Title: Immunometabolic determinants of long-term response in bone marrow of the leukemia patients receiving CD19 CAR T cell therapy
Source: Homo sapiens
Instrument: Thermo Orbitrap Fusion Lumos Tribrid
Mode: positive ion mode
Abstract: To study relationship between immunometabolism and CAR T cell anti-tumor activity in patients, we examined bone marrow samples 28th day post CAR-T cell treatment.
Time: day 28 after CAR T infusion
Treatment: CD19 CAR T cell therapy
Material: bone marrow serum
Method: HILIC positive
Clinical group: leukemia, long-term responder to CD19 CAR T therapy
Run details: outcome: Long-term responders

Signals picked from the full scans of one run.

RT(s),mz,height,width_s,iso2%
500,168.099,1.6e5,4,-
500,278.139,4.1e5,47,-
500,283.084,3.6e5,3,-
500,244.075,2.2e5,3,-
500,261.102,2.0e5,3,-
500,202.006,1.9e5,8,-
501,284.010,2.1e5,7,-
501,236.998,1.9e5,14,-
501,314.085,6.5e5,4,-
501,274.092,5.3e5,4,-
501,336.067,3.4e5,4,-
501,162.907,1.7e5,14,-
501,158.013,1.7e5,15,-
502,261.145,1.1e6,4,-
502,283.127,3.5e5,3,-
502,180.978,2.3e5,9,-
502,305.109,2.2e5,4,-
502,80.948,1.9e5,14,-
502,327.090,1.7e5,3,-
503,186.995,1.0e6,8,-
503,106.086,7.9e5,16,-
503,414.301,2.7e5,3,-
503,200.997,2.2e5,10,-
503,241.023,1.8e5,14,-
503,248.051,1.0e6,4,-
503,140.002,8.2e5,17,-
503,270.033,3.6e5,3,-
503,128.953,3.0e5,7,-
504,268.998,4.0e5,7,-
504,226.069,1.6e5,3,-
506,281.113,1.6e6,4,-
506,124.087,5.6e5,4,-
506,181.029,5.6e5,16,-
506,325.077,4.3e5,3,-
506,223.019,4.0e5,3,-
506,240.073,3.0e5,3,-
506,95.060,2.6e5,5,-
506,303.095,2.4e5,4,-
506,262.982,2.3e5,7,-
506,191.103,2.2e5,3,-
506,120.081,2.1e5,26,-
506,262.055,2.0e5,2,-
506,220.133,1.9e5,70,-
506,104.107,3.2e5,5,-
506,196.002,2.2e5,2,-
506,210.017,1.9e5,2,-
506,305.269,1.6e5,32,-
507,219.085,6.3e5,3,-
507,152.038,2.1e5,8,-
507,110.071,1.4e6,4,-
507,166.053,9.7e5,4,-
507,180.077,8.1e5,2,-
507,188.035,4.8e5,4,-
507,179.093,3.3e5,4,-
507,189.123,3.1e5,2,-
507,152.082,2.6e5,4,-
508,515.213,1.6e6,2,-
508,296.066,1.5e6,2,-
508,537.194,1.1e6,2,-
508,98.984,4.3e5,4,-
508,226.084,3.1e5,2,-
508,86.096,3.1e5,62,-
508,264.119,2.6e5,4,-
508,170.055,2.0e5,6,-
509,102.055,1.6e6,2,-
509,184.073,1.4e6,3,-
509,80.049,9.2e5,4,-
509,336.087,7.2e5,3,-
509,125.000,5.6e5,3,-
509,79.042,3.7e5,4,-
509,293.146,8.7e5,4,-
509,85.028,3.9e5,4,-
509,112.039,2.9e5,4,-
509,477.162,2.2e5,5,-
509,85.041,2.2e5,4,-
509,171.076,2.0e5,4,-
510,178.288,3.8e5,5,-
510,129.066,8.6e5,9,-
510,331.093,7.0e5,6,-
510,573.314,3.6e5,6,-
510,252.095,1.6e5,4,-
511,337.109,1.6e6,5,-
511,315.128,1.4e6,6,-
511,247.129,1.2e6,4,-
511,269.111,6.1e5,3,-
511,185.032,5.5e5,6,-
511,353.074,2.8e5,9,-
511,207.014,1.7e5,6,-
512,83.060,1.0e6,6,-
512,295.129,5.7e5,3,-
512,317.111,3.9e5,2,-
512,291.093,2.3e5,3,-
512,505.160,2.2e5,4,-
512,371.047,1.8e5,4,-
512,527.142,7.7e5,5,-
512,212.101,6.2e5,3,-
512,190.119,3.8e5,3,-
512,175.083,3.5e5,3,-
512,157.170,1.5e5,12,-
513,396.095,7.4e5,2,-
513,511.174,5.9e5,3,-
513,374.113,5.4e5,3,-
513,255.055,4.6e5,3,-
513,132.065,2.7e5,8,-
513,533.156,2.5e5,4,-
513,83.060,1.4e6,15,-
513,118.086,8.1e5,6,-
513,88.039,7.1e5,4,-
513,174.087,2.4e5,2,-
513,336.192,2.0e5,4,-
514,150.014,1.1e6,4,-
514,318.065,5.5e5,3,-
514,290.066,1.9e5,4,-
514,290.160,1.4e6,3,-
514,126.136,1.3e6,3,-
514,104.992,9.8e5,5,-
514,277.038,2.4e5,3,-
516,251.100,2.8e5,15,-
516,150.076,1.7e5,4,-
516,614.314,1.3e6,3,6
516,80.131,8.5e5,22,-
516,87.055,8.2e5,2,-
516,636.296,4.8e5,3,-
516,287.135,2.6e5,2,-
516,322.176,2.3e5,4,-
516,323.180,1.8e5,4,-
516,658.278,1.7e5,3,-
517,345.076,8.3e5,4,-
517,124.087,6.2e5,9,-
517,383.116,2.7e5,2,-
517,323.094,2.6e5,4,-
517,317.077,2.1e5,4,-
517,116.034,9.3e5,4,-
517,279.101,5.2e5,3,-
517,303.061,4.0e5,3,-
517,122.081,3.9e5,16,-
517,497.159,3.8e5,3,-
517,485.095,2.8e5,3,-
517,74.024,2.7e5,3,-
517,265.177,2.7e5,83,-
517,301.083,2.3e5,2,-
517,499.111,2.2e5,4,-
517,325.043,2.1e5,3,-
517,309.078,2.1e5,3,-
517,343.016,2.0e5,3,-
517,134.058,1.6e5,4,-
518,331.060,1.4e6,4,-
518,519.141,4.9e5,3,-
518,332.095,4.7e5,4,-
518,385.129,2.7e5,3,-
518,381.079,2.1e5,3,-
518,354.077,1.7e5,4,-
519,213.976,8.1e5,3,-
519,310.114,2.1e5,4,-
519,274.092,2.0e5,4,-
519,170.012,7.6e5,4,-
519,177.087,2.9e5,3,-
519,235.958,1.6e5,3,-
520,238.045,1.7e6,3,-
520,260.027,8.3e5,2,-
520,115.087,3.3e5,2,-
520,195.003,2.1e5,3,-
520,413.141,2.0e5,2,-
520,533.255,1.6e5,35,-
520,113.071,1.6e6,3,-
520,373.181,1.6e6,3,-
520,214.059,1.1e6,3,-
520,116.071,6.9e5,5,-
520,351.199,3.0e5,3,-
520,70.065,2.9e5,2,-
520,352.121,2.8e5,4,-
520,114.055,2.5e5,3,-
520,389.072,2.4e5,2,-
520,389.146,1.7e5,2,-
520,134.081,1.6e5,3,-
521,395.163,7.8e5,3,-
521,417.145,7.4e5,3,-
521,153.064,6.3e5,3,-
521,374.102,5.3e5,5,-
521,199.082,3.4e5,3,-
521,229.129,3.0e5,3,-
521,150.064,2.5e5,3,-
521,177.100,2.5e5,3,-
521,181.058,2.0e5,3,-
522,388.118,2.1e5,5,-
522,126.136,1.3e6,11,-
522,264.119,2.7e5,2,-
522,258.145,2.5e5,3,-
523,140.002,1.1e6,12,-
523,247.129,1.0e6,2,-
523,269.111,2.8e5,3,-
523,291.093,1.8e5,3,-
524,104.992,1.5e6,10,-
524,150.014,1.8e5,6,-
524,124.087,5.7e5,5,-
524,207.098,2.1e5,3,-
525,74.096,1.2e6,14,-
525,218.125,6.9e5,3,-
525,311.124,5.4e5,2,-
525,268.998,2.7e5,14,-
